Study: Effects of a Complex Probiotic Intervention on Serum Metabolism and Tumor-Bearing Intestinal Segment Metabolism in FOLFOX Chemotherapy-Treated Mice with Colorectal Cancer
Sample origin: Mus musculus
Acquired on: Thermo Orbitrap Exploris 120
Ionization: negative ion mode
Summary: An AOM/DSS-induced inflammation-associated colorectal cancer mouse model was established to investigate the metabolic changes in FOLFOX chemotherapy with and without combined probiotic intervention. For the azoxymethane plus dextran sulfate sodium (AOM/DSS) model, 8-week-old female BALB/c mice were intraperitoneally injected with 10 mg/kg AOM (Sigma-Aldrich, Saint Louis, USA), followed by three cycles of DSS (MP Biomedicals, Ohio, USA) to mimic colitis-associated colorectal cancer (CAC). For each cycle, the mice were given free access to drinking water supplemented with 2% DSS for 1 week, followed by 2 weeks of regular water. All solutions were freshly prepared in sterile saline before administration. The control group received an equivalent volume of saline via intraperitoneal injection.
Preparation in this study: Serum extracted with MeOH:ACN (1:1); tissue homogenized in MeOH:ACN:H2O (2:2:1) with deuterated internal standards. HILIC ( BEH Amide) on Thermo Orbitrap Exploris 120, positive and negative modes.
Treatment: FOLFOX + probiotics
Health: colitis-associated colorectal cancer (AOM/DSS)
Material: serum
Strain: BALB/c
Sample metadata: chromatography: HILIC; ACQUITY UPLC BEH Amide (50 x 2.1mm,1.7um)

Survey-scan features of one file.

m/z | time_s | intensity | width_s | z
173.957 | 244 | 2.0e4 | 20 | -
235.953 | 245 | 2.3e5 | 17 | -
288.949 | 246 | 1.5e6 | 3 | -
194.905 | 246 | 1.4e6 | 3 | -
133.014 | 246 | 9.5e5 | 3 | -
270.938 | 246 | 7.0e5 | 3 | -
191.019 | 246 | 2.8e5 | 4 | -
135.029 | 246 | 1.6e5 | 3 | -
260.088 | 246 | 4.9e4 | 2 | -
79.957 | 247 | 1.6e5 | 2 | -
267.232 | 247 | 5.7e4 | 4 | -
203.022 | 247 | 3.5e4 | 11 | -
434.865 | 247 | 3.4e4 | 5 | -
199.170 | 247 | 3.4e4 | 10 | -
195.926 | 248 | 1.8e6 | 3 | -
89.024 | 248 | 1.5e6 | 5 | 1
176.916 | 248 | 1.5e6 | 3 | -
259.838 | 248 | 1.4e6 | 4 | -
336.857 | 248 | 1.3e6 | 4 | -
254.893 | 248 | 1.3e6 | 3 | -
456.807 | 248 | 8.9e5 | 4 | -
97.959 | 248 | 7.7e5 | 3 | -
179.882 | 248 | 5.7e5 | 4 | -
314.876 | 248 | 4.4e5 | 3 | -
103.040 | 248 | 3.8e5 | 7 | -
352.831 | 248 | 3.2e5 | 4 | -
314.859 | 248 | 2.9e5 | 5 | 1
292.894 | 248 | 2.8e5 | 4 | -
232.882 | 248 | 2.8e5 | 3 | -
118.942 | 248 | 2.6e5 | 4 | -
73.029 | 248 | 2.5e5 | 4 | -
198.918 | 248 | 2.2e5 | 3 | -
198.927 | 248 | 2.1e5 | 3 | -
218.904 | 248 | 1.9e5 | 3 | -
434.826 | 248 | 1.9e5 | 3 | -
330.839 | 248 | 1.8e5 | 2 | -
338.853 | 248 | 1.6e5 | 3 | -
116.071 | 248 | 1.6e5 | 7 | -
130.087 | 248 | 1.5e5 | 9 | -
112.051 | 248 | 1.5e5 | 3 | -
458.802 | 248 | 1.4e5 | 4 | -
88.040 | 248 | 1.3e5 | 5 | -
488.754 | 248 | 1.0e5 | 4 | -
156.926 | 248 | 9.6e4 | 4 | -
241.217 | 248 | 9.2e4 | 11 | -
103.003 | 248 | 8.1e4 | 7 | -
294.886 | 248 | 7.9e4 | 3 | -
178.963 | 248 | 7.1e4 | 3 | -
90.009 | 248 | 7.0e4 | 4 | -
122.024 | 248 | 6.9e4 | 9 | -
149.046 | 248 | 6.8e4 | 4 | -
75.008 | 248 | 5.8e4 | 5 | -
354.828 | 248 | 5.8e4 | 3 | -
134.915 | 248 | 5.6e4 | 3 | -
111.020 | 248 | 5.6e4 | 9 | -
147.946 | 248 | 5.0e4 | 9 | -
125.900 | 248 | 4.8e4 | 6 | -
285.270 | 248 | 4.6e4 | 5 | -
143.034 | 248 | 4.6e4 | 10 | -
254.220 | 248 | 4.3e4 | 6 | -
87.008 | 248 | 4.0e4 | 8 | -
220.178 | 248 | 3.7e4 | 8 | -
162.982 | 248 | 3.7e4 | 7 | -
234.879 | 248 | 3.6e4 | 4 | -
115.040 | 248 | 3.6e4 | 7 | -
309.279 | 248 | 3.0e4 | 6 | -
117.055 | 248 | 2.9e4 | 8 | -
297.279 | 248 | 2.6e4 | 7 | -
390.293 | 248 | 2.5e4 | 8 | -
99.008 | 248 | 2.5e4 | 9 | -
141.016 | 249 | 1.6e6 | 8 | -
472.780 | 249 | 5.1e5 | 4 | -
576.756 | 249 | 3.7e5 | 4 | -
592.730 | 249 | 2.9e5 | 4 | -
280.235 | 249 | 2.8e5 | 15 | -
158.993 | 249 | 2.7e5 | 7 | 1
303.232 | 249 | 2.6e5 | 13 | 1
176.933 | 249 | 2.0e5 | 5 | -
175.936 | 249 | 1.9e5 | 5 | 1
712.678 | 249 | 1.7e5 | 4 | -
696.704 | 249 | 1.7e5 | 4 | -
474.777 | 249 | 1.4e5 | 4 | -
608.703 | 249 | 9.5e4 | 4 | -
94.980 | 249 | 9.1e4 | 8 | -
102.056 | 249 | 9.1e4 | 7 | -
594.725 | 249 | 8.2e4 | 4 | -
578.752 | 249 | 7.9e4 | 4 | -
114.056 | 249 | 7.8e4 | 7 | -
128.035 | 249 | 6.5e4 | 9 | -
112.985 | 249 | 6.3e4 | 9 | -
257.239 | 249 | 5.0e4 | 9 | -
295.227 | 249 | 4.9e4 | 14 | -
256.960 | 249 | 4.6e4 | 5 | -
71.014 | 249 | 4.6e4 | 5 | -
714.674 | 249 | 4.5e4 | 4 | -
119.034 | 249 | 3.5e4 | 5 | -
572.739 | 249 | 3.5e4 | 3 | -
105.989 | 249 | 3.3e4 | 9 | -
242.175 | 249 | 3.2e4 | 13 | -
143.071 | 249 | 3.1e4 | 7 | -
